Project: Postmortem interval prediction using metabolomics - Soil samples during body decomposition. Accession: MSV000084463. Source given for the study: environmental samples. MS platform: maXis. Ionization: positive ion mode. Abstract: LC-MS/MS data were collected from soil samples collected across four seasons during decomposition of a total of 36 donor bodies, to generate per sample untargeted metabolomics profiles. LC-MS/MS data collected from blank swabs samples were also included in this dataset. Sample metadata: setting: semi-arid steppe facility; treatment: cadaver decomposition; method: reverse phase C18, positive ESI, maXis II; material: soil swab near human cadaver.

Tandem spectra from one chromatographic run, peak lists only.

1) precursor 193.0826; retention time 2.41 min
strong (>30%): 193.0794
medium (5-30%): 135.0795

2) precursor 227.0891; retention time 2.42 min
strong (>30%): 227.0870 181.0541
medium (5-30%): 209.1458 211.0774 105.0216 127.9967 161.1002 95.0890 121.1078 209.1066 123.1166 155.0637 167.0699 131.0767 181.0347 105.0365 153.0272 152.0442 149.0595

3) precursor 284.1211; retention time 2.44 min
strong (>30%): 265.1418 282.1425 266.1388
medium (5-30%): 111.0769 121.0658 249.1450 221.1618 127.1172 107.0796 266.2055 181.1611 265.2292 199.1732 202.1222 169.0535 115.0740 191.1077 253.0155 267.2507 269.1665 93.0645 219.9890 154.0980 167.1418 172.1436 109.1009 177.1519 193.0873

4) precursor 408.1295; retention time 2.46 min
strong (>30%): 106.0323 355.1726 391.1891 223.1025 199.0656 124.0423 249.0853 349.0988 163.0852 165.0577 305.2180 113.0601 263.0887 267.1647 321.1743 250.0464 192.0832 202.0478 234.0770 109.0271 180.0768 345.0949 392.1979 259.0982 331.1330 284.1489 233.0783 272.9725

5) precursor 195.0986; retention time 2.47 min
strong (>30%): 101.0635 191.1112 128.0177 179.0709 149.9879 107.0815

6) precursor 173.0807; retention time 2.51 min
strong (>30%): 173.0842 113.0589
medium (5-30%): 155.1040 156.1194 95.0893 114.0612 95.0474 84.8735 162.0013 131.0669
weak (<5%): 155.0453 84.0561 100.8656

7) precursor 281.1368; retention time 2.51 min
strong (>30%): 281.1354 265.1466
medium (5-30%): 265.2452 247.2501 105.0393 169.1287 263.1245 265.1845 212.9842 167.1021 171.1361 125.0868 163.1464 201.0257 205.0087 263.2422 221.0782 265.0866 215.0721 199.1682 135.0408 102.9945 257.0730 279.1032
weak (<5%): 163.0757 279.1233 161.1302 279.0580

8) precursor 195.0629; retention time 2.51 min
strong (>30%): 195.0622
medium (5-30%): 177.0923 153.9820 187.0232
weak (<5%): 81.0349 137.0658

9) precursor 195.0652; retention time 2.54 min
strong (>30%): 195.0617
medium (5-30%): 188.9989 116.0035 150.0976 136.0426 177.0594 149.1008 99.0464 109.0193 190.9537
weak (<5%): 178.9973

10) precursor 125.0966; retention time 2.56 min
strong (>30%): 125.0987 107.0847
medium (5-30%): 84.9602 83.0836 102.9736

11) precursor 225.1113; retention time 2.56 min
strong (>30%): 225.1092
medium (5-30%): 207.1304 207.1025 152.0841 167.1044 123.1214 139.1074 105.0722 179.1178 193.1341 97.0583 178.0796 125.0698 205.7684 171.0475 209.1536 195.0730 163.9487
weak (<5%): 143.1090 207.0639 105.0394 189.1257 178.1236 109.0657 208.1269 166.9732 143.0679 165.0467

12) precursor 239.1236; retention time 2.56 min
strong (>30%): 239.1232
medium (5-30%): 163.0750 105.0329 216.0343
weak (<5%): 237.1093 195.0818 204.0638 197.0168 223.9935 234.0390 175.0993 180.0556 181.0883 233.0560 221.2332 217.0215 167.0076 221.1203 220.1264 135.0428 235.0369
